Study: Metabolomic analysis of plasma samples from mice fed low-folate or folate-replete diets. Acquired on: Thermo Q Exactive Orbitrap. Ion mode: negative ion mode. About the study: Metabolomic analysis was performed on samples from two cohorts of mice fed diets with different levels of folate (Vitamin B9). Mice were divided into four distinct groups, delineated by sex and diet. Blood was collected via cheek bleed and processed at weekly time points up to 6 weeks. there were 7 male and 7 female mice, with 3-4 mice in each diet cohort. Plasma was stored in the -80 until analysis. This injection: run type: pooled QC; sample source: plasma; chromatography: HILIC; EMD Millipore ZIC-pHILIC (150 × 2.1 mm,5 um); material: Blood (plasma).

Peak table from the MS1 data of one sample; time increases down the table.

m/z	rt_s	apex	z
398.006	561	3.9e4	-
238.987	561	3.7e4	-
460.026	561	3.4e4	-
185.119	561	3.2e4	-
282.253	561	3.1e4	-
671.200	561	3.1e4	-
487.179	562	2.1e5	1
118.051	562	1.7e5	-
314.041	562	1.6e5	-
308.033	562	1.2e5	-
175.025	562	1.1e5	-
299.098	562	6.4e4	-
145.098	562	6.0e4	-
123.998	562	4.9e4	-
455.030	562	3.7e4	-
194.119	562	2.4e4	-
382.049	563	2.6e5	1
439.056	563	2.2e5	-
212.835	563	9.6e4	-
438.116	563	7.9e4	-
174.017	563	7.2e4	-
607.108	563	7.1e4	-
586.054	563	6.6e4	-
259.013	563	5.5e4	-
270.077	563	5.4e4	-
408.046	563	4.7e4	-
168.016	563	4.1e4	-
167.108	563	4.1e4	-
137.987	563	4.1e4	-
461.038	563	3.9e4	-
166.018	563	3.6e4	-
330.015	563	3.3e4	-
308.024	563	3.3e4	-
194.083	563	2.4e4	-
233.104	563	2.4e4	-
482.093	564	1.1e5	-
417.062	564	6.9e4	-
150.002	564	2.7e4	-
288.975	564	2.7e4	-
99.020	564	2.5e4	-
754.108	564	2.3e4	-
418.002	565	2.5e5	1
273.000	565	2.3e5	-
486.023	565	9.5e4	-
479.925	565	9.3e4	-
499.052	565	8.9e4	-
311.110	565	5.7e4	-
433.039	565	4.2e4	-
668.032	565	4.1e4	-
404.106	565	4.1e4	-
411.985	565	3.8e4	-
145.124	565	3.8e4	-
94.977	565	3.5e4	-
564.059	565	3.2e4	-
303.234	565	3.0e4	-
139.052	565	2.9e4	-
316.036	565	2.5e4	-
377.087	567	1.4e5	-
114.902	567	4.7e4	-
218.011	567	4.6e4	-
433.976	567	4.4e4	-
629.092	567	4.3e4	-
153.093	567	3.2e4	-
478.928	567	3.2e4	-
289.003	567	2.9e4	-
292.046	567	2.8e4	-
241.218	567	2.5e4	-
125.061	567	2.4e4	-
286.979	568	1.7e5	-
125.005	568	1.5e5	-
521.034	568	1.0e5	-
396.007	568	8.9e4	-
543.018	568	8.6e4	-
329.125	568	7.9e4	-
218.067	568	6.2e4	-
95.025	568	6.0e4	-
251.018	568	4.6e4	-
379.084	568	4.4e4	-
305.075	568	3.9e4	-
613.124	568	3.8e4	-
223.135	568	2.7e4	-
396.020	568	2.5e4	-
113.036	569	1.7e5	-
565.000	569	1.0e5	-
272.008	569	1.0e5	-
214.833	569	1.0e5	-
419.958	569	8.5e4	-
206.011	569	6.9e4	-
400.951	569	4.4e4	-
213.187	569	3.6e4	-
235.122	569	3.3e4	-
181.998	569	2.9e4	-
97.030	569	2.8e4	-
646.051	569	2.8e4	-
558.988	569	2.7e4	-
197.976	569	2.6e4	-
401.947	570	1.4e5	1
124.014	570	1.0e5	-
175.062	570	7.2e4	-
310.997	570	6.9e4	-
124.017	570	5.8e4	-
127.007	570	5.0e4	-
153.029	570	4.8e4	-
488.106	570	4.1e4	-
473.163	570	3.6e4	-
425.040	570	3.4e4	-
457.994	570	3.2e4	-
371.067	570	3.0e4	-
815.030	570	2.5e4	-
280.237	570	2.4e4	-
93.019	570	2.3e4	-
453.928	571	2.4e5	1
278.043	571	2.1e5	-
273.008	571	1.3e5	-
299.970	571	1.1e5	-
305.012	571	7.8e4	-
115.004	571	7.2e4	-
357.940	571	7.0e4	-
435.918	571	6.7e4	-
376.968	571	5.1e4	-
266.089	571	4.6e4	-
243.018	571	4.4e4	-
257.079	571	3.7e4	-
300.026	571	3.6e4	-
226.109	571	3.4e4	-
548.944	571	3.3e4	-
382.990	571	3.0e4	-
93.002	571	2.9e4	-
163.988	571	2.8e4	-
164.000	572	1.5e5	-
123.972	572	1.1e5	-
298.973	572	1.1e5	1
313.052	572	8.6e4	-
301.060	572	4.6e4	-
267.073	572	4.4e4	-
221.013	572	3.1e4	-
127.015	572	3.0e4	-
229.972	572	2.9e4	-
247.983	572	2.7e4	-
135.971	572	2.6e4	-
82.030	572	2.5e4	-
116.929	574	9.9e4	-
363.092	574	4.9e4	-
216.831	574	4.1e4	-
531.905	574	3.9e4	-
218.811	574	3.5e4	-
279.164	574	2.5e4	-
200.174	574	2.3e4	-
405.919	575	4.6e4	-
319.955	575	4.5e4	-
483.896	575	4.3e4	-
216.811	575	3.8e4	-
353.044	575	3.5e4	-
287.912	575	3.3e4	-
193.021	575	3.0e4	-
216.088	575	2.6e4	-
380.906	575	2.3e4	-
269.965	576	6.7e4	-
202.120	576	5.4e4	-
220.808	576	3.8e4	-
335.937	576	2.7e4	-
239.023	576	2.5e4	-
145.051	577	9.7e4	-
144.067	577	4.6e4	-
265.020	577	3.6e4	-
193.036	577	3.6e4	-
152.972	577	2.7e4	-
222.044	578	6.0e4	-
162.049	578	5.6e4	-
176.044	578	2.9e4	-
285.939	578	2.3e4	-
286.913	580	1.8e5	-
225.100	580	1.0e5	-
288.910	580	9.9e4	-
99.045	580	5.9e4	-
364.890	580	4.1e4	-
398.874	580	2.7e4	-
155.947	581	2.0e5	-
170.046	581	4.5e4	-
166.030	581	3.3e4	-
117.056	581	3.0e4	-
120.997	581	2.8e4	-
312.012	581	2.8e4	-
357.885	581	2.6e4	-
324.095	582	1.6e5	-
243.063	582	3.9e4	-
199.073	582	3.3e4	-
172.952	582	3.0e4	-
217.084	583	2.3e5	1
897.912	583	5.3e4	-
239.066	583	4.6e4	-
204.052	583	3.8e4	-
255.040	583	3.7e4	-
275.024	583	3.7e4	-
261.073	583	2.9e4	-
164.036	583	2.9e4	-
251.032	584	2.1e5	-
86.025	584	4.8e4	-
145.992	584	4.1e4	-
161.057	584	3.6e4	-
